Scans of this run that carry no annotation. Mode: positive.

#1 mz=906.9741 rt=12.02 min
#M/Z|Int.
107.9665|55
148.1531|55
158.9609|82
226.9495|999
243.1523|52
249.1111|74
249.1512|125
250.1707|53
294.9428|78
362.9269|143
363.9341|62
430.9118|103
498.9077|70
539.2318|53
555.2356|68
566.8864|169
581.2166|85
613.2466|166
625.2592|77
631.2465|192
632.2584|72
634.8762|214
635.8758|83
685.4376|59
702.8641|130
703.8742|53
770.8441|80
842.6458|54

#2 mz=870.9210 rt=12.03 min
#M/Z|Int.
151.0204|74
158.9623|228
200.9571|101
209.1270|95
213.1181|85
223.1579|82
226.9490|999
227.9552|82
270.9763|91
315.9004|104
334.9661|78
362.9236|232
371.1605|82
428.9379|80
430.9122|357
446.8734|85
498.8928|152
499.1894|87
566.8918|148
634.8750|161
664.7874|78
672.9041|74
702.8590|122
734.8132|74
761.8428|76
770.8286|118
801.6874|82
867.5698|120

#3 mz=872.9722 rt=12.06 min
#M/Z|Int.
158.9634|89
214.1210|81
226.9499|999
334.9550|85
362.9214|276
397.1629|95
430.9152|363
431.9268|93
437.1723|93
464.8894|87
498.9016|135
504.5079|83
566.8857|325
567.8755|85
567.9211|118
568.0064|100
568.9168|85
592.2410|85
602.2261|95
632.9023|91
634.8755|120
666.8359|102
684.9134|85
686.4433|85
702.8671|129
803.1414|95
870.6331|89
870.8093|118

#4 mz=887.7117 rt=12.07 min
#M/Z|Int.
158.9640|125
226.9511|601
362.9288|146
430.9212|201
498.8989|101
531.2321|481
532.2413|383
549.2431|282
550.2611|122
559.2251|242
566.8885|107
575.2744|107
590.2502|149
591.2596|999
592.2605|601
593.2582|300
608.2596|361
609.2667|642
610.0695|100
610.2682|319
611.2738|124
689.5293|125
775.5499|171
776.5528|114
869.5533|142
870.5626|264
871.5732|129
885.5823|111

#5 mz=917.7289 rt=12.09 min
#M/Z|Int.
227.0033|151
261.1820|33
420.9875|33
479.3532|49
504.3721|34
520.3521|40
551.3892|999
552.3942|811
552.4543|30
553.4018|181
554.4189|47
563.3563|37
565.3671|41
579.3891|90
580.3954|32
606.3829|57
607.3932|151
608.3937|54
622.4091|35
639.4240|347
640.4295|108
772.7394|33
829.7493|43
830.7579|198
831.7693|87
832.7628|50
885.7463|60
886.7574|42

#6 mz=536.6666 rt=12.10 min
#M/Z|Int.
143.1278|500
147.1490|319
171.1573|353
200.9953|422
226.9980|396
256.3139|362
266.3298|362
284.3568|999
308.3828|336
318.8661|448
325.2557|344
333.3318|646
363.0032|396
403.2980|344
404.8744|448
404.9988|310
445.5156|508
469.1039|422
471.9091|327
472.9128|327
492.6530|353
501.5108|353
506.6947|353
521.7150|405
533.4562|448
533.6990|336
533.9378|707
534.6737|422

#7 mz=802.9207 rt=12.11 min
#M/Z|Int.
114.0876|80
136.1424|94
140.1101|88
146.1495|821
158.9977|302
226.9992|999
263.1883|95
263.2949|92
295.0077|113
297.0625|122
337.0155|101
363.0090|254
378.9814|94
397.3126|94
405.0066|92
420.9712|132
427.2303|99
431.0136|592
499.0155|183
567.0155|197
635.0212|97
636.0242|84
666.9679|115
667.9797|86
703.0138|82
799.7828|132
799.8242|88
800.9142|176

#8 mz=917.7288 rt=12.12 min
#M/Z|Int.
227.0517|81
363.0871|22
551.5139|999
552.5209|619
553.5245|272
554.5255|48
566.5117|23
579.5240|139
580.5209|47
589.5135|22
606.5162|44
607.5287|98
608.5352|49
638.5629|23
639.5706|261
640.5711|116
830.9445|128
831.9497|86
832.9579|26
857.9357|21
885.9535|52
915.9705|21

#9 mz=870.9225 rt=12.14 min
#M/Z|Int.
159.0328|147
181.2146|97
205.1752|103
227.0524|999
230.9073|103
278.0215|110
295.0736|147
312.0632|97
321.0025|95
352.0257|97
353.0535|99
363.0875|222
431.1073|315
456.7522|95
499.1273|128
499.1914|128
567.1401|154
583.4333|103
603.6119|106
620.5480|99
635.1600|147
665.1222|95
703.1841|121
706.1655|101
771.2084|99
799.9521|99
868.2369|101
868.9598|128

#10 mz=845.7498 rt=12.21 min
#M/Z|Int.
159.0313|307
223.2085|120
227.0526|248
234.1896|124
235.2021|148
243.1724|100
251.2044|213
261.1920|178
267.2095|109
274.0306|98
279.2106|999
280.2152|146
297.2304|359
298.2343|98
308.8829|98
311.2911|98
363.0896|128
380.1493|100
398.3079|100
567.1400|100
567.1827|104
574.1730|111
632.7537|100
674.7604|144
733.8274|276
785.9455|305
786.9602|255
843.0194|144

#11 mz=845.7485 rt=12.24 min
#M/Z|Int.
227.0501|469
233.1825|327
235.2079|148
243.0355|151
251.2034|185
261.1968|263
268.1015|145
279.2121|854
280.2159|209
282.2567|148
297.2317|999
298.2298|424
321.3915|173
363.0909|188
367.4029|145
409.4057|157
420.9598|175
431.1053|221
503.1095|169
564.5065|154
673.7653|387
675.7671|157
703.1707|151
733.7994|160
734.8264|293
785.9503|406
786.9485|306
842.0746|188

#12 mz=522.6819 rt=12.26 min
#M/Z|Int.
129.0134|363
159.0327|414
184.9671|299
206.0378|261
217.0183|248
227.0525|274
252.9886|484
256.0979|223
258.1247|286
269.1948|255
301.3376|223
330.9980|420
363.0929|312
373.9222|274
385.3404|242
440.9516|286
442.4996|267
443.2956|267
464.4734|255
465.7227|331
490.7385|242
498.7926|235
503.7978|280
519.5619|280
519.6787|280
520.6469|286
520.8215|999
521.0512|363

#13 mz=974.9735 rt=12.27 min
#M/Z|Int.
159.0350|146
227.0516|999
227.1333|68
228.0539|68
295.0703|82
333.2514|105
351.2693|171
363.0943|274
364.0912|66
365.1022|81
371.4128|68
431.1065|385
499.1259|64
511.8769|69
567.1437|187
593.4865|77
613.5085|117
635.1700|73
636.1479|88
703.1772|244
771.2078|186
801.8973|62
839.2108|177
840.2089|82
841.2316|92
907.2003|70
914.0948|72
915.1011|112

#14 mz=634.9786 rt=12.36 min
#M/Z|Int.
95.0056|62
159.0345|446
160.0384|62
218.0017|61
227.0538|999
251.1113|64
277.3091|83
295.0715|202
301.3478|62
363.0920|825
364.0881|177
374.9853|61
431.1092|467
451.3791|61
485.3907|70
491.4287|62
494.4983|65
499.1250|129
520.6604|58
522.8430|62
552.5176|76
563.5188|64
569.5837|67
605.0668|59
608.5386|59
631.6982|64
632.7073|58
632.7396|64

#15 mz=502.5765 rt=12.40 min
#M/Z|Int.
100.0815|178
135.0609|173
159.0340|360
160.0385|356
227.0511|999
228.0565|303
243.2903|221
247.2214|250
266.0880|173
293.0877|221
296.0669|192
297.9194|187
333.3672|173
382.9332|240
425.8468|178
432.1178|178
438.9600|192
439.3897|187
464.5508|197
499.5388|159
499.5977|187
500.7344|505

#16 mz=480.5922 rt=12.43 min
#M/Z|Int.
165.1223|864
244.0608|749
285.1000|768
312.2539|768
346.0428|672
360.9188|999
363.0890|845
447.2818|711
468.3468|768

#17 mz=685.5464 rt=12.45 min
#M/Z|Int.
159.0365|209
207.2366|214
217.0182|199
217.1883|204
227.0505|999
227.1962|189
249.0085|184
286.9921|223
380.0879|160
403.3050|184
405.1060|179
431.1081|204
460.0392|272
471.0387|175
501.1603|175
515.1877|175
548.0744|179
600.8287|204
604.1367|170
637.1521|184
639.5411|175
650.7657|170
665.7604|175
683.8953|179
683.9526|189
685.5465|223

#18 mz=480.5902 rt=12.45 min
#M/Z|Int.
79.9818|315
145.0718|333
159.0301|396
227.0538|261
229.1206|459
283.2778|342
285.8938|351
305.9612|504
316.3299|423
325.1891|342
331.0087|387
342.1985|378
342.2390|477
371.3244|360
376.0962|405
411.3077|315
437.0600|360
470.4513|396
478.5046|315
478.7574|999

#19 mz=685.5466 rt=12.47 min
#M/Z|Int.
159.0376|591
205.1500|513
227.0559|999
337.0845|526
355.2683|605
363.0883|500
379.0654|631
417.1376|526
431.1126|841
432.9704|473
448.1047|710
477.1892|500
481.0585|605
483.1127|683
493.0030|644
499.1392|657
504.0969|473
543.3683|723
553.5779|552
636.0472|486
637.9814|710
648.4724|736
651.1923|723
678.1809|618
682.9014|486
683.7509|920
683.8693|841
683.9265|710

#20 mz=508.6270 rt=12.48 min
#M/Z|Int.
159.0276|789
172.9167|666
277.0571|613
287.3429|683
290.9207|648
302.8701|999
330.0822|701
341.1021|613
371.3167|719
380.7818|719
381.1043|929
428.1665|823
439.3562|648
440.3475|561
441.3695|736
451.9859|596
464.7263|631
466.7056|719
466.7476|701
479.4967|754
486.5008|666
504.4903|701
506.7493|666

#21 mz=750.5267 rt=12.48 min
#M/Z|Int.
159.0365|85
209.1265|87
219.0257|107
227.0528|551
244.1883|96
309.2990|91
363.0856|148
409.2956|89
431.1129|120
448.1059|135
457.0566|91
466.7445|109
475.6685|111
479.2483|122
481.1152|96
499.1195|115
531.0863|100
619.6819|89
629.7023|94
703.1834|87
709.6979|999
710.7008|555
711.6995|707
712.7045|237
735.9227|102
747.1928|126
747.8950|135
747.9490|111

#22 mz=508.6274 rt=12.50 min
#M/Z|Int.
102.1393|844
153.1218|809
227.0527|620
258.1027|827
266.9821|758
295.0680|758
305.1267|723
306.9620|809
371.3285|655
377.0549|637
394.3888|948
437.9560|620
439.3423|603
440.4884|758
445.9952|844
450.0063|741
466.6905|689
469.0156|655
492.8228|603
496.5596|775
505.5649|775
505.6947|948
506.6935|999
506.7646|655

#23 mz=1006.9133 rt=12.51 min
#M/Z|Int.
201.0398|93
227.0543|999
295.0885|109
297.1301|89
363.0954|354
364.0921|181
405.0912|89
431.1158|145
432.1079|109
467.7576|99
494.7895|123
495.7941|149
496.7941|137
499.1312|149
512.5714|89
567.1464|135
573.0865|99
573.4978|131
633.1950|95
635.1809|191
661.5643|147
703.1865|177
771.1975|183
903.2581|99
907.3370|97
939.9795|119
940.9887|256
944.1234|125

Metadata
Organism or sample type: Cyanobacteria
Mass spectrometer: maXis
Preparation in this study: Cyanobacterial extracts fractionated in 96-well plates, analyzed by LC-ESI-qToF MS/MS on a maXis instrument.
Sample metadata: method: LC-ESI-qToF MS/MS, maXis
Title: Cyanobacteria
